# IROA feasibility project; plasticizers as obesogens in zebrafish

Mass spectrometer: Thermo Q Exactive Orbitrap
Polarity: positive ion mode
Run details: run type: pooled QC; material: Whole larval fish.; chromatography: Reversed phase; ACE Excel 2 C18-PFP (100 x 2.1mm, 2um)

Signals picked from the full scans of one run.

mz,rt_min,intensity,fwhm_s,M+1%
195.099,9.30,1.5e6,2,9
81.521,9.32,2.9e6,5,-
139.075,9.35,1.5e6,2,9
215.127,9.36,4.3e6,2,12
191.128,9.36,3.6e6,3,11
213.109,9.36,3.0e6,4,9
101.060,9.36,1.4e6,3,-
167.012,9.38,1.6e6,89,-
90.526,9.39,1.3e7,89,0
81.521,9.40,2.8e6,2,-
110.020,9.41,1.4e6,131,-
155.106,9.42,2.3e6,2,10
109.101,9.42,2.0e6,2,9
81.521,9.49,2.8e6,4,-
157.122,9.55,1.0e7,2,10
139.111,9.55,6.4e6,2,10
81.521,9.58,2.7e6,5,-
81.521,9.62,2.8e6,2,-
155.107,9.64,1.5e6,3,10
111.039,9.68,4.8e6,5,-
264.180,9.68,9.6e6,2,14
83.061,9.68,6.4e6,4,5
143.070,9.68,4.0e6,2,9
125.060,9.68,2.0e6,2,9
292.212,9.68,1.6e6,3,16
161.081,9.68,1.4e6,2,9
247.154,9.69,7.0e7,3,13
269.135,9.69,3.3e7,3,14
184.081,9.69,6.2e6,4,18
266.127,9.69,3.7e6,3,23
163.567,9.69,3.4e6,4,-
172.572,9.69,5.8e6,4,17
229.143,9.71,6.0e7,3,13
171.101,9.71,2.2e6,2,10
286.201,9.73,4.2e6,2,16
81.521,9.76,2.7e6,1,-
99.531,9.78,5.8e6,49,-
163.567,9.78,2.5e6,2,15
171.101,9.78,2.2e6,2,10
229.143,9.79,3.3e7,2,13
247.154,9.79,1.9e7,2,13
269.136,9.79,1.5e7,2,13
83.061,9.79,4.7e6,2,5
184.080,9.79,3.1e6,2,18
172.572,9.79,3.1e6,2,15
111.039,9.79,4.2e6,3,-
215.127,9.83,1.5e7,2,12
237.109,9.83,5.2e6,3,13
197.117,9.83,3.6e6,2,12
168.067,9.83,2.1e6,2,16
232.155,9.83,1.7e6,2,13
240.159,9.85,1.7e6,2,15
159.117,9.85,1.5e6,2,13
185.117,9.86,9.1e6,2,10
203.127,9.86,8.2e6,2,11
176.071,9.86,5.8e6,2,11
162.067,9.86,4.8e6,2,15
139.111,9.86,2.3e6,2,10
286.201,9.87,1.5e6,2,17
81.521,9.90,2.6e6,4,-
81.521,9.97,2.7e6,4,-
170.117,9.97,2.4e6,2,9
152.107,9.97,4.3e6,2,10
124.112,9.97,2.6e6,2,9
145.563,9.97,1.9e6,2,1
136.076,10.01,6.6e6,2,9
304.114,10.01,5.0e6,2,16
173.539,10.01,4.4e6,3,15
180.065,10.01,3.7e6,2,12
153.026,10.01,3.3e6,3,12
182.080,10.02,9.5e7,2,10
165.054,10.02,9.7e6,2,9
226.070,10.02,6.3e6,2,11
83.061,10.02,5.8e6,3,5
162.031,10.02,4.0e6,2,12
155.106,10.03,2.1e6,2,9
81.521,10.06,2.7e6,2,-
102.034,10.17,1.7e7,88,-
81.521,10.17,2.9e6,5,-
102.535,10.17,1.5e6,88,-
170.575,10.21,1.4e6,3,16
261.169,10.21,1.2e7,2,15
243.158,10.21,6.3e6,2,14
283.151,10.21,4.5e6,2,14
83.061,10.21,2.8e6,2,6
191.088,10.21,1.5e6,2,20
81.521,10.25,2.8e6,2,-
81.521,10.38,2.5e6,2,-
81.521,10.42,2.6e6,7,-
217.144,10.45,1.1e7,2,12
199.133,10.45,8.2e6,2,12
169.075,10.45,4.4e6,2,17
153.127,10.45,1.5e6,2,11
83.061,10.46,2.5e6,5,6
288.217,10.48,2.2e6,2,17
251.124,10.49,1.9e6,2,14
229.143,10.49,6.1e6,2,13
81.521,10.52,2.4e6,3,-
81.521,10.55,2.6e6,12,-
190.086,10.57,2.9e6,2,12
244.190,10.58,2.3e6,2,15
203.127,10.64,5.1e6,2,11
171.101,10.74,5.9e6,2,11
198.096,10.74,5.4e6,3,20
294.159,10.74,3.7e6,2,31
177.583,10.74,3.4e6,3,19
189.112,10.74,2.4e6,2,9
275.184,10.74,1.3e8,2,16
257.174,10.74,6.0e7,2,15
297.166,10.74,4.2e7,2,16
83.061,10.74,8.1e6,3,5
186.588,10.74,4.7e6,2,17
292.212,10.74,4.1e6,2,15
320.242,10.75,1.6e6,3,-
111.039,10.76,5.0e6,4,-
81.521,10.77,1.7e6,1,-
81.521,10.80,2.5e6,5,-
257.174,10.84,2.2e6,2,14
81.521,10.85,2.4e6,4,-
130.086,10.89,2.8e7,2,6
132.102,10.89,1.6e7,2,6
176.092,10.89,7.9e6,2,7
83.061,10.89,3.4e6,3,5
135.560,10.89,2.1e6,2,1
126.554,10.89,1.8e6,3,-
158.081,10.89,1.4e6,2,8
257.174,10.90,1.6e6,2,15
81.521,10.95,2.5e6,2,-
246.242,10.96,2.8e6,3,15
81.521,10.96,2.3e6,2,-
223.096,11.02,4.4e6,2,13
81.521,11.06,2.3e6,21,-
331.248,11.09,1.8e6,2,21
243.158,11.10,2.1e6,2,15
163.111,11.14,2.8e6,2,12
122.547,11.22,1.6e6,39,-
289.201,11.26,2.0e6,2,17
81.521,11.38,2.1e6,7,-
165.542,11.42,3.4e6,3,2
166.086,11.43,1.4e8,2,10
120.081,11.43,2.3e7,2,9
210.076,11.43,6.9e6,2,11
164.071,11.43,4.8e6,2,10
288.119,11.43,4.0e6,2,15
145.029,11.43,2.7e6,3,1
154.033,11.43,2.2e6,3,14
83.061,11.44,6.6e6,5,6
249.087,11.46,2.5e7,2,13
327.130,11.46,4.1e6,2,19
305.148,11.46,1.8e6,2,19
205.097,11.46,2.2e7,2,11
188.070,11.46,7.6e6,2,11
279.092,11.51,1.6e6,2,19
389.215,11.54,6.7e6,2,21
257.174,11.54,2.4e6,2,14
406.243,11.54,2.0e6,2,21
411.197,11.54,1.9e6,2,21
81.521,11.58,2.0e6,2,-
306.264,11.64,3.7e6,2,16
81.521,11.68,1.8e6,8,-
303.216,11.75,3.6e6,2,17
285.205,11.75,1.8e6,2,17
83.061,11.76,2.8e6,3,5
325.197,11.76,1.5e6,2,18
403.231,11.77,5.3e6,2,23
420.257,11.77,1.7e6,2,23
425.215,11.77,1.6e6,2,22
81.521,11.83,1.8e6,3,-
81.521,11.85,1.8e6,4,-
167.085,11.97,3.2e6,3,13
417.246,12.07,4.3e6,3,24
439.229,12.07,2.3e6,3,23
229.143,12.08,3.4e6,2,13
434.273,12.08,3.2e6,3,23
81.521,12.11,1.5e6,12,-
231.101,12.12,2.0e6,2,15
241.180,12.16,1.5e6,2,16
317.196,12.17,3.4e6,2,18
339.176,12.17,1.8e6,2,18
334.221,12.17,1.7e6,2,18
311.185,12.18,1.5e6,2,18
274.273,12.23,1.3e7,3,17
230.247,12.29,1.4e6,3,15
81.521,12.29,1.4e6,19,-
431.263,12.38,4.1e6,2,24
354.285,12.43,1.6e6,3,18
398.240,12.54,3.5e6,3,24
393.285,12.54,6.3e6,3,22
376.259,12.54,4.5e6,3,23
104.107,12.59,1.5e6,3,6
468.306,12.60,2.0e6,3,25
286.144,12.61,4.6e6,3,19
180.102,12.70,1.7e6,2,11
257.174,12.71,2.1e6,2,14
445.280,12.71,2.4e7,2,25
467.260,12.71,1.3e7,2,25
462.303,12.71,9.3e6,2,27
83.061,12.71,7.6e6,3,5
427.268,12.71,3.6e6,2,25
242.117,12.71,1.9e6,3,25
